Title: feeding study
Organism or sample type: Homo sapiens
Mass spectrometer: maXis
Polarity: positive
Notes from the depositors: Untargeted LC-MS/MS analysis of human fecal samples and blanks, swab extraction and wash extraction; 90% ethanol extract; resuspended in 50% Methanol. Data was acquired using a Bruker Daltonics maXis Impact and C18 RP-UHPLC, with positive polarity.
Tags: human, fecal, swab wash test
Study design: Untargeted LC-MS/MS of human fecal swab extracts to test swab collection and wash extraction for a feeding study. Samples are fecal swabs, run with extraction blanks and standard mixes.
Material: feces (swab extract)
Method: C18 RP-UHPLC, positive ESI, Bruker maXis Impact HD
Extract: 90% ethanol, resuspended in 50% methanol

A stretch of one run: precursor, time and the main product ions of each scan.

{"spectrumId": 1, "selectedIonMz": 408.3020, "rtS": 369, "mz": [107.0833,145.0980,147.1135,149.1291,159.1136,199.1434,201.1593,213.1581,215.1744,227.1389,227.1741,245.1478,259.1643,309.2510,310.2544,319.2349,327.2608,337.2447,338.2472,355.2550,356.2596,373.2648], "ab": [89,384,110,144,91,139,139,99,185,61,95,96,62,1000,253,105,63,321,68,890,207,238]}

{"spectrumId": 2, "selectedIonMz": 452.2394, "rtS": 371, "mz": [97.0613,99.0427,109.0994,115.0735,121.0617,123.0412,123.0773,135.1146,137.0522,179.1024,193.0759,199.1437,209.0746,263.1140,267.1172,309.2526,355.2572,413.2581,414.2621,431.2718,433.2231,449.2726], "ab": [111,96,170,116,89,150,148,95,89,79,91,88,161,81,104,82,139,1000,231,102,85,77]}

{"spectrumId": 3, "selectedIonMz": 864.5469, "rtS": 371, "mz": [97.0638,137.0548,209.0756,211.0887,353.2385,355.2546,371.2497,372.2560,373.2672,374.2684,389.2615,390.2655,391.2750,392.2753,406.2863,411.2414,412.2462,413.2575,414.2672,473.2252,475.2061,477.2194], "ab": [58,63,56,59,67,177,542,135,354,79,502,143,300,101,131,1000,175,317,56,91,86,77]}

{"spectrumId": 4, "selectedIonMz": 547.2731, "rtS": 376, "mz": [97.0621,99.0425,121.0989,123.0387,123.0779,137.0528,137.0932,139.0719,169.0831,173.0021,179.1012,181.0809,195.0968,197.0739,209.0759,211.0898,255.1151,267.1152,397.2635,398.2688,545.2561,545.3312], "ab": [166,200,100,246,239,232,124,131,126,1000,137,92,109,158,113,95,100,156,366,101,95,150]}

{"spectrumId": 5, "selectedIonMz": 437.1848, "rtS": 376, "mz": [95.0838,97.0620,99.0421,107.0806,123.0390,123.0788,135.0781,139.0032,145.0999,149.0927,163.0696,165.0877,177.0869,193.1168,235.1283,237.1019,249.1103,265.0977,305.1668,435.2305,435.2654,437.1815], "ab": [44,107,49,51,66,74,57,44,52,47,61,69,50,54,48,45,47,56,52,85,85,1000]}

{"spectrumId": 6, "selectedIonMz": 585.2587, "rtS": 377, "mz": [115.0729,123.0396,123.0768,137.0539,165.0880,181.0798,193.0803,197.0753,209.0730,225.0976,237.1014,238.1055,239.1114,241.1293,253.1280,254.1327,255.1139,255.1363,267.1167,345.1378,346.1421,585.2597], "ab": [33,89,45,43,76,53,33,63,75,46,30,126,81,49,1000,289,38,54,35,678,111,71]}

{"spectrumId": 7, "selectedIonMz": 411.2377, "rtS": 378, "mz": [79.0541,97.0637,119.0824,121.0993,123.0394,123.0779,135.0785,135.1142,137.0549,145.0999,147.1140,157.0202,175.0716,179.0629,179.1028,195.0996,209.0726,223.0864,309.2514,355.2567,409.1797,411.2411], "ab": [75,74,146,69,66,98,68,79,59,79,94,77,62,54,73,61,103,60,57,57,63,1000]}

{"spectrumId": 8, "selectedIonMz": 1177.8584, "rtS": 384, "mz": [339.2612,357.2713,358.2747,359.2779,375.2814,376.2845,785.5743], "ab": [33,1000,258,35,108,30,20]}

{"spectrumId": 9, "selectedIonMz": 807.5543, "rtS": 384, "mz": [357.2710,358.2746,415.1832,415.2729,416.2763,417.2773,431.2406,433.2824,434.2860,449.2479], "ab": [223,87,23,1000,285,33,30,204,61,58]}

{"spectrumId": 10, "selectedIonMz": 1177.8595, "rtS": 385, "mz": [339.2606,357.2717,358.2750,359.2769,375.2823], "ab": [28,1000,270,34,101]}

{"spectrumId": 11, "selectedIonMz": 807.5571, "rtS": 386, "mz": [97.0627,113.0570,123.0393,123.0781,169.0821,181.0815,197.0745,209.0742,211.0871,237.1030,255.1149,295.1458,357.2688,358.2696,415.1822,415.2737,416.2761,433.2813,434.2890,443.2215,805.3894,805.4615], "ab": [78,47,159,76,67,103,76,68,59,63,113,47,105,78,158,1000,379,249,79,56,57,58]}

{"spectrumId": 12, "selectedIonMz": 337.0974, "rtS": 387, "mz": [97.0640,99.0406,101.0574,105.0691,111.0790,123.0784,135.1198,147.0837,149.0563,149.1288,153.0524,159.1149,179.1004,187.1459,189.0381,213.1652,251.1208,277.1339,321.2493,322.2506,335.1775,337.0971], "ab": [67,29,46,42,39,45,30,28,33,30,34,69,31,35,29,33,31,38,150,34,39,1000]}

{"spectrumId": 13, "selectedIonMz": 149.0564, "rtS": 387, "mz": [77.0368,95.0467,105.0320,106.0356,124.0140,149.0566], "ab": [242,150,1000,158,36,155]}

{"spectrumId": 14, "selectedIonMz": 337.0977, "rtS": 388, "mz": [107.0832,109.0982,123.0793,133.0981,137.0925,145.0978,147.1135,149.1288,157.0960,159.1124,161.1295,169.0976,171.1135,173.1292,211.1427,213.1590,225.1604,227.1747,265.1898,267.2052,321.2510,337.0975], "ab": [106,71,129,96,78,85,108,102,71,193,75,67,112,67,90,83,96,116,69,130,381,1000]}

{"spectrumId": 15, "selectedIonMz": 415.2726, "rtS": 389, "mz": [95.0842,109.0994,119.0840,121.0979,133.0996,135.1134,145.0967,147.1136,149.1291,159.1149,161.1294,211.1443,213.1589,227.1746,247.1635,319.2318,337.2449,355.2564,356.2589,357.2715,413.2567,415.2703], "ab": [38,41,60,44,45,60,37,55,55,57,44,40,55,39,36,38,79,170,66,84,1000,215]}

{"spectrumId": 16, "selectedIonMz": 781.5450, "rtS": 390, "mz": [213.1600,319.2358,337.2459,338.2495,339.2580,355.2560,356.2593,357.2707,358.2742,373.2662,374.2698], "ab": [20,38,345,89,22,1000,278,211,43,332,93]}

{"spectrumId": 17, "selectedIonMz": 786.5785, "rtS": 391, "mz": [135.1140,175.1438,195.1337,207.1346,215.1755,221.1489,243.1692,243.2056,247.1640,275.1962,319.2362,337.2457,338.2486,339.2569,355.2562,356.2591,357.2704,358.2748,359.2795,373.2662,374.2694,375.2755], "ab": [23,22,24,23,28,26,22,24,32,27,31,286,171,100,813,464,1000,273,43,303,153,76]}

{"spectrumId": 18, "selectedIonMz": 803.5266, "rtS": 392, "mz": [123.0393,137.0552,197.0744,255.1165,355.2555,356.2582,357.2717,358.2755,373.2668,374.2693,408.3029,413.1730,413.2575,414.2618,415.2719,416.2759], "ab": [22,20,23,20,102,32,96,38,69,56,25,26,1000,271,112,29]}

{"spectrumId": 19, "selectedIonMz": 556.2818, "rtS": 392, "mz": [97.0621,123.0381,123.0792,137.0542,137.0946,149.0928,165.0490,165.0880,166.0912,177.0865,179.0656,181.0816,195.0951,197.0763,237.1056,245.0434,249.2173,251.1210,267.1139,312.2484,324.2477,401.3005], "ab": [31,76,62,43,34,66,31,1000,115,32,43,38,48,70,49,260,32,32,41,49,167,34]}

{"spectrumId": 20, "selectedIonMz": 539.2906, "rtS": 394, "mz": [97.0634,109.1005,123.0385,123.0770,139.0708,151.0746,165.0876,166.0895,177.0851,181.0807,193.0803,209.0729,223.0877,235.1275,237.1028,245.0428,246.0473,251.1247,277.1355,339.2440,537.2712,537.3286], "ab": [75,54,88,61,55,139,1000,129,89,85,84,94,96,71,125,615,84,78,61,59,62,70]}

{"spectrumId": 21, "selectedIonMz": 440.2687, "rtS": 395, "mz": [95.0843,98.9824,111.0785,121.0609,123.0382,123.0779,137.0569,137.0917,165.0886,177.0882,195.0934,209.0736,237.1054,251.1188,253.1050,255.1165,268.2598,269.2640,281.1320,299.2523,300.2534,367.2975], "ab": [43,40,26,27,77,40,30,27,32,30,28,36,46,38,26,29,203,30,26,1000,178,34]}

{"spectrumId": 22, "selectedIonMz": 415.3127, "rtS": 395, "mz": [107.0831,109.0999,119.0827,121.0988,131.0832,133.0993,145.0991,147.1140,159.1140,171.1151,173.1304,185.1294,199.1470,213.1598,227.1753,255.2054,289.2113,395.2901,397.3027,398.3067,413.2580,413.2939], "ab": [106,110,141,115,100,140,271,141,285,156,176,135,159,210,159,174,108,105,1000,198,332,261]}

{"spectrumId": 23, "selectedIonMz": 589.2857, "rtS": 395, "mz": [97.0623,123.0387,123.0777,137.0554,164.0748,179.0679,181.0808,195.0965,197.0756,209.0730,211.0906,215.0118,235.1257,237.1052,251.1227,253.1034,255.1147,313.1559,343.1634,397.2642,587.2833,589.2855], "ab": [88,167,81,112,70,73,83,87,225,92,88,1000,72,103,65,101,89,67,102,215,71,235]}

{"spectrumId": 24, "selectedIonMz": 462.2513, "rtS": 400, "mz": [81.0688,95.0842,99.0420,109.0626,113.0562,120.9624,123.0389,123.0785,137.0555,157.0125,165.0877,183.0611,197.0727,255.1173,299.2529,401.2026,419.2085,420.2094,442.3173,459.3224,460.3382,462.2545], "ab": [111,140,233,106,102,115,244,219,160,102,218,178,128,156,445,111,1000,180,137,121,179,114]}

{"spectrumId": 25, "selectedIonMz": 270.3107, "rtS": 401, "mz": [85.0986,93.0676,97.0642,102.1255,109.0626,121.1005,123.0780,133.1004,167.0998,184.2038,186.2182,187.2213,270.3102], "ab": [7,7,7,18,8,9,18,9,7,32,327,45,1000]}

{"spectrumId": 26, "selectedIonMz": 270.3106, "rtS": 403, "mz": [85.1007,93.0670,97.0655,102.1260,121.0978,123.0772,135.0765,139.1094,149.0958,158.1895,171.0299,184.2023,185.2059,186.2187,187.2199,188.2257,270.3105], "ab": [8,9,8,26,8,14,7,10,7,8,11,30,7,320,26,10,1000]}

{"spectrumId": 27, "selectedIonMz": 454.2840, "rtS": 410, "mz": [85.0993,95.0832,97.0626,109.0985,121.1004,123.0396,123.0798,123.1165,137.0558,153.0207,179.1056,193.0783,195.0974,209.0769,237.1047,239.2330,257.2416,265.0956,267.1159,282.2779,313.2681,314.2718], "ab": [70,45,67,61,49,120,66,43,68,47,47,47,45,77,74,77,64,48,58,110,1000,212]}

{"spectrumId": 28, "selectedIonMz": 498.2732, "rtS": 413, "mz": [95.0844,97.0632,109.0980,123.0391,123.0783,137.0559,155.0066,165.0886,173.0149,181.0810,193.0809,195.0961,197.0758,209.0737,237.1065,249.1035,253.1363,267.1131,295.1482,313.2693,314.2715,326.2645], "ab": [72,89,97,206,130,115,184,85,101,171,75,78,101,117,153,72,89,113,96,1000,264,86]}

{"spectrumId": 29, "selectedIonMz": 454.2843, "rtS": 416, "mz": [85.1001,95.0839,98.9823,109.0982,155.0076,239.2320,257.2430,282.2743,283.2777,313.2682,314.2718,315.2731], "ab": [21,32,34,25,61,26,23,143,36,1000,260,24]}

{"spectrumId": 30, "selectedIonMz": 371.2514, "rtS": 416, "mz": [97.0637,105.0680,119.0829,121.1002,123.0775,133.0980,135.1147,149.0932,153.0883,157.0977,161.0930,163.1083,171.1129,173.1291,175.1081,175.1458,177.1245,199.1433,217.1543,235.1646,353.2407,371.2521], "ab": [112,101,199,197,116,146,247,192,113,110,284,199,104,184,261,193,152,135,199,787,281,1000]}

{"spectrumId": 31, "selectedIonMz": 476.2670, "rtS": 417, "mz": [97.0628,119.0825,120.9640,123.0401,123.0786,123.1151,137.0539,137.0942,139.0717,165.0891,169.0832,194.9993,197.0747,205.1215,209.0744,313.2688,314.2696,415.2175,416.2230,433.2242,434.2261,435.2333], "ab": [73,50,142,77,93,52,57,52,50,294,57,136,97,83,85,331,129,172,53,1000,175,65]}

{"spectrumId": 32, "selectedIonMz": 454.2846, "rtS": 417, "mz": [85.1009,95.0845,98.9827,109.0994,123.0381,155.0070,209.0750,239.2347,267.1141,282.2749,283.2770,313.2682,314.2720], "ab": [23,23,41,28,24,58,23,27,25,208,36,1000,206]}

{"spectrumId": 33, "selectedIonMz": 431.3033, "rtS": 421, "mz": [95.0824,99.0423,106.0480,107.0837,109.1006,113.0584,116.0312,121.0985,123.0400,123.0784,123.1144,135.1145,145.0577,163.0680,169.0851,181.0783,207.0937,209.0774,251.2301,280.2604,298.2696,413.2904], "ab": [118,109,569,120,153,120,177,176,163,142,113,128,1000,183,118,113,106,105,232,376,122,128]}

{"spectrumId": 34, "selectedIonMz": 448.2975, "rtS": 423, "mz": [76.0366,95.0830,97.0628,109.0625,123.0387,123.0772,123.1144,135.0786,137.0573,151.0743,161.0927,163.0724,177.0882,178.0905,191.1029,192.1077,197.0760,277.1349,312.2484,373.2652,374.2673,445.3056], "ab": [75,113,86,62,53,112,64,57,828,103,110,338,1000,88,329,92,51,52,114,171,56,92]}

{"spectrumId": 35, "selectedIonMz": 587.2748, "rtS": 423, "mz": [123.0393,137.0549,180.0982,181.0809,183.0592,195.0964,197.0740,209.0744,211.0896,235.1251,255.1157,267.1141,297.1167,299.1331,300.1364,301.1481,303.1653,311.1467,329.1502,341.1530,464.2098,465.2119], "ab": [92,77,314,71,40,38,87,52,56,39,65,47,45,1000,149,159,75,34,93,40,142,68]}

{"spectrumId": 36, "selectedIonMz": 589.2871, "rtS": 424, "mz": [97.0630,123.0389,137.0539,180.0977,181.0814,181.1017,193.0807,195.0955,197.0728,223.0897,237.1053,251.1194,281.1290,299.1336,300.1364,301.1490,302.1526,303.1649,329.1526,464.2095,466.2208,587.2778], "ab": [65,127,112,395,92,67,63,56,83,57,58,65,56,1000,242,637,77,155,76,171,104,62]}

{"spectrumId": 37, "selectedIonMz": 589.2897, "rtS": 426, "mz": [123.0392,123.0777,180.0986,181.1026,197.0749,299.1332,301.1494,302.1528,303.1648,466.2255,467.2292], "ab": [30,22,234,26,20,86,1000,180,61,146,40]}

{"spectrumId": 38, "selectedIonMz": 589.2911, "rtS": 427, "mz": [180.0991,181.1024,299.1340,301.1497,302.1529,303.1633,466.2267,467.2284], "ab": [270,24,49,1000,178,78,146,40]}

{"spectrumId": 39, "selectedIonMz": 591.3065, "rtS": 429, "mz": [180.0991,181.1022,299.1339,301.1496,302.1528,303.1638,466.2254,467.2280], "ab": [325,36,47,1000,190,110,136,37]}

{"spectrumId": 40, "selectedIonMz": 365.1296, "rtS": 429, "mz": [105.0682,109.0627,121.0999,123.0403,123.0779,125.0571,135.0783,137.0942,139.0013,153.0528,163.0728,165.1605,173.1281,179.1026,223.0910,237.1036,275.1533,305.1635,307.1470,363.1672,363.2443,365.1300], "ab": [34,39,45,91,91,43,47,70,51,40,41,37,66,49,60,53,35,43,92,51,46,1000]}

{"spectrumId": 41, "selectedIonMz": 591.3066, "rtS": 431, "mz": [137.0555,180.0988,181.1007,299.1352,301.1497,302.1532,303.1630,304.1637,466.2250,467.2288], "ab": [21,305,38,57,1000,215,99,24,138,52]}

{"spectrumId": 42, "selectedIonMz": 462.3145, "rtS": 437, "mz": [97.0629,107.0875,121.0974,123.0797,133.1001,151.0730,152.0762,165.0882,175.1080,177.0887,178.0916,181.0795,189.1258,191.1036,192.1059,205.1189,255.1144,312.2466,324.2489,369.2725,387.2841,403.2760], "ab": [54,33,28,98,27,1000,85,111,45,40,32,44,33,202,38,80,32,27,32,30,40,32]}

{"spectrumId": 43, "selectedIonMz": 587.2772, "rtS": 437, "mz": [122.0584,123.0394,123.0789,137.0558,180.0992,181.0799,181.1033,197.0751,209.0751,267.1199,297.1195,299.1347,300.1374,301.1487,302.1529,303.1642,464.2106,465.2122,466.2268], "ab": [21,35,35,29,368,24,25,25,27,26,53,1000,206,493,72,48,198,61,46]}

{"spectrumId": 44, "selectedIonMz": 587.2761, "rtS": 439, "mz": [180.0989,181.1015,297.1188,299.1342,300.1371,301.1489,302.1534,303.1649,464.2112,465.2141], "ab": [324,28,74,1000,198,205,45,62,200,63]}

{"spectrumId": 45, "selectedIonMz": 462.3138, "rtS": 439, "mz": [97.0623,99.0420,105.0677,121.0990,123.0786,137.0555,137.0961,151.0729,152.0766,159.1141,161.0967,165.0878,175.1092,177.0873,181.0791,183.0598,191.1010,205.1190,255.1169,312.2471,369.2726,459.3209], "ab": [44,47,37,41,87,54,75,1000,100,35,40,183,41,67,44,66,134,81,89,60,49,85]}

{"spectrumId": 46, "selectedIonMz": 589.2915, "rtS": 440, "mz": [124.0738,180.0991,181.1017,297.1190,299.1343,300.1367,301.1476,303.1647,304.1685,464.2099,465.2132], "ab": [24,407,53,60,1000,195,84,137,28,188,50]}

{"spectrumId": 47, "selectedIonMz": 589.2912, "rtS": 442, "mz": [124.0741,180.0989,181.1015,297.1174,299.1341,300.1375,301.1468,303.1649,304.1688,464.2096,465.2133], "ab": [34,437,55,57,1000,188,59,119,24,158,52]}

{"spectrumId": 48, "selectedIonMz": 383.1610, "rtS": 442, "mz": [97.0637,121.0600,121.0994,123.0395,123.0794,124.0451,137.0540,137.0922,151.0750,175.0266,179.0659,179.1020,181.0783,193.0778,195.0955,197.0758,209.0773,223.0931,237.1073,255.1195,381.1777,383.1661], "ab": [265,265,201,401,1000,193,269,324,180,169,488,318,189,204,222,255,201,187,305,219,355,212]}

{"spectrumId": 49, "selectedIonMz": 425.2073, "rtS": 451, "mz": [85.0258,95.0840,109.0995,123.0398,123.0819,125.0931,133.0854,137.0562,153.0527,157.0131,163.0708,179.1008,181.0799,193.0817,209.0736,223.0903,235.1310,237.1040,253.1040,265.1006,293.1307,425.2070], "ab": [604,586,636,697,599,344,487,477,364,389,490,904,917,437,639,1000,331,950,341,333,596,783]}

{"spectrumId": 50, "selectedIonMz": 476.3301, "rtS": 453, "mz": [95.0846,97.0645,99.0423,107.0849,109.0615,109.0987,121.0997,123.0386,123.0780,137.0552,137.0950,153.0882,161.1284,165.0883,166.0921,197.0742,255.1129,267.1141,324.2467,473.3375,474.3412,476.3308], "ab": [48,46,33,36,42,55,66,109,67,74,72,33,41,1000,109,85,55,33,33,917,438,34]}

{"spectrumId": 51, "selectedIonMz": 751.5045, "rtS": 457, "mz": [99.0418,111.0780,123.0398,123.0792,137.0550,181.0772,193.0822,195.0972,197.0770,209.0763,225.0694,235.1250,237.1044,255.1164,267.1203,271.1130,341.1475,351.1650,403.1922,415.1906,749.4160,751.5056], "ab": [12,12,32,18,34,17,18,11,18,37,12,16,24,21,12,11,12,13,11,19,11,1000]}

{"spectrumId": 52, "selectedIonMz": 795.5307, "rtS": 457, "mz": [97.0656,123.0404,123.0790,133.0808,137.0549,139.0730,157.0856,181.0802,193.0805,195.0957,197.0758,211.0908,221.1086,223.0904,237.1068,267.1191,323.1737,397.1779,403.1855,427.2235,793.5262,795.5308], "ab": [13,23,22,10,25,10,10,32,17,18,20,16,11,13,19,13,10,11,18,11,12,1000]}

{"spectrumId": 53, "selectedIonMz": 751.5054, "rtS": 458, "mz": [123.0395,139.0717,169.0824,181.0805,193.0787,195.0957,197.0757,209.0743,221.1236,237.1059,251.1185,253.1026,253.1363,255.1175,291.1538,295.1441,323.1418,329.1520,369.1783,385.1747,417.2047,751.5050], "ab": [28,9,7,19,8,15,12,16,8,9,8,9,7,16,8,8,8,12,8,9,8,1000]}

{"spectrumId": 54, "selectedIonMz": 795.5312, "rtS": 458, "mz": [97.0642,123.0403,123.0811,137.0548,181.0834,193.0797,195.0984,197.0730,209.0757,211.0915,221.1124,239.1214,251.1201,253.1013,255.1163,271.1145,295.1467,395.1954,397.1763,415.1896,443.2087,795.5314], "ab": [10,25,13,12,11,11,8,18,16,16,9,9,9,10,14,9,10,8,11,9,8,1000]}

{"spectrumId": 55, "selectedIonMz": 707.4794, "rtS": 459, "mz": [97.0629,123.0390,123.0790,137.0573,179.1063,193.0804,195.0961,197.0755,209.0738,237.1053,251.1238,253.1015,253.1345,255.1181,269.1301,329.1464,341.1516,343.1623,399.1907,403.1866,705.3794,707.4798], "ab": [8,18,13,7,8,11,12,12,8,7,7,7,9,11,9,12,9,7,10,9,8,1000]}

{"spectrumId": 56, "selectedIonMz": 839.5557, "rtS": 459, "mz": [99.0432,113.0579,123.0398,123.0801,133.0833,179.1025,181.0810,195.0978,197.0751,209.0735,211.0910,237.1066,251.1248,253.0999,255.1151,267.1178,309.1275,311.1441,351.1696,403.1871,837.4362,839.5560], "ab": [14,12,32,12,18,10,13,23,20,15,18,19,10,10,21,19,13,11,11,10,13,1000]}

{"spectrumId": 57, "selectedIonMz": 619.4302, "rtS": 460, "mz": [123.0398,123.0776,137.0543,181.0805,195.0980,197.0746,209.0725,283.1096,295.1469,329.1547,331.9488,351.9525,393.9634,413.9695,415.9642,455.9779,475.9866,477.9814,539.9978,541.0081,558.0082,619.4288], "ab": [10,9,7,7,9,7,9,6,8,8,14,7,14,12,12,19,21,40,105,6,31,1000]}

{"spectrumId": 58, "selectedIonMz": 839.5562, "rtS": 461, "mz": [97.0629,123.0410,137.0556,181.0812,197.0758,209.0736,211.0911,223.0914,251.1185,255.1176,267.1121,309.1243,311.1435,353.1547,403.1886,425.2104,457.1989,459.2202,461.2271,483.2563,837.4268,839.5577], "ab": [19,13,22,23,19,12,16,13,13,21,11,12,13,11,12,13,12,16,11,12,12,1000]}

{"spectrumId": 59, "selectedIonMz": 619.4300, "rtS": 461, "mz": [123.0396,137.0553,181.0791,195.0978,209.0766,255.1171,329.1531,331.9481,349.9571,393.9668,413.9699,415.9663,455.9799,475.9870,477.9805,539.9986,541.0019,558.0077,619.4295], "ab": [14,6,8,6,5,6,7,8,6,17,11,10,15,20,27,85,7,30,1000]}

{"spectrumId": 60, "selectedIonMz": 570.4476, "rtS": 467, "mz": [85.1002,89.0583,123.0401,123.0786,133.0840,137.0549,177.1084,181.0800,183.0607,195.0956,197.0750,209.0753,223.0914,237.1083,267.1188,269.1297,271.1132,309.1281,323.1418,325.1556,371.2189,553.4265], "ab": [144,372,552,211,1000,228,385,294,139,146,236,212,149,156,236,166,183,182,147,182,208,256]}

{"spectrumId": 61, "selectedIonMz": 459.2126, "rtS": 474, "mz": [95.0829,97.0637,123.0401,123.0789,137.0567,137.0948,139.0711,164.0794,165.0881,179.0640,181.0810,183.0611,193.0821,195.0981,197.0755,209.0736,253.0990,255.1185,269.1319,329.1526,457.3367,459.2122], "ab": [128,151,200,197,227,138,88,86,1000,84,236,125,92,96,218,119,103,125,98,106,353,93]}

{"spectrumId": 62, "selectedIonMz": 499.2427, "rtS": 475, "mz": [95.0844,97.0637,112.1097,121.0990,123.0397,123.0794,135.0772,137.0538,141.0886,177.0872,179.1020,181.0814,195.0966,197.0763,209.0744,223.0906,237.1082,251.1240,253.1392,255.1157,295.1449,483.3380], "ab": [365,309,302,275,1000,305,379,482,302,292,281,945,533,849,364,300,419,351,269,411,413,523]}

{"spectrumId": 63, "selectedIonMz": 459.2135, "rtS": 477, "mz": [97.0638,109.0981,115.0739,123.0408,137.0563,137.0932,139.0724,165.0877,166.0917,179.0652,181.0796,183.0606,195.1015,197.0760,209.0833,237.1047,255.1161,269.1316,329.1520,457.2268,457.3435,459.2151], "ab": [87,58,72,211,98,64,106,416,56,89,61,120,84,97,61,76,207,69,55,85,1000,86]}
